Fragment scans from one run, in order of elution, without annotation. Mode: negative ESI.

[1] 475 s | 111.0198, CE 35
m/e  Relative intensity
63.7959  40
70.0775  45
85.6138  40
111.0194  100

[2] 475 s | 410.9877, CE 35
m/e  Relative intensity
59.0134  68
124.0003  14
141.0163  67
156.1324  15
157.1043  17
246.9810  100

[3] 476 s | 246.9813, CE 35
m/e  Relative intensity
50.0456  6
59.0135  100
69.0146  6
86.0730  7
141.0163  34
175.0760  10

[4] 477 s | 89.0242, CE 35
m/e  Relative intensity
51.1657  54
57.8964  48
59.7062  50
66.0496  51
83.5194  57
89.0239  100

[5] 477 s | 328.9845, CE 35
m/e  Relative intensity
57.8917  14
59.0135  100
141.0163  55
167.9388  13
220.9386  14
229.0123  17
232.7627  17
246.9810  54

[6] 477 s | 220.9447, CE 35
m/e  Relative intensity
59.0135  100
121.0542  16
125.0525  14
195.1186  15

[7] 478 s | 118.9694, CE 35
m/e  Relative intensity
59.0135  100

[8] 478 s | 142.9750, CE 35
m/e  Relative intensity
59.0135  100
60.0168  15
60.9926  3
61.0177  11
80.9163  2
99.0059  8

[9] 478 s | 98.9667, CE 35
m/e  Relative intensity
52.3251  3
59.0135  100
59.6940  4
60.9926  14
65.2434  3
65.4540  3
66.3840  3
79.0317  4
82.7146  3

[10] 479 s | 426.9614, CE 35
m/e  Relative intensity
59.0135  59
63.0274  10
108.9964  10
141.0166  100
145.0243  10
151.1476  11
151.9967  10
224.1601  10
246.9808  82
267.1960  10

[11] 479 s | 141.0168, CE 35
m/e  Relative intensity
59.0135  100

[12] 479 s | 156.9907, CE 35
m/e  Relative intensity
59.0135  100

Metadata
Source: Vibrio cholerae
MS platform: Thermo Fusion Orbitrap
Sample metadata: strain: N16961 background; method: hilic neg; material: bacterial cells; sample source: Bacterial origin; factor: mutanat
Title: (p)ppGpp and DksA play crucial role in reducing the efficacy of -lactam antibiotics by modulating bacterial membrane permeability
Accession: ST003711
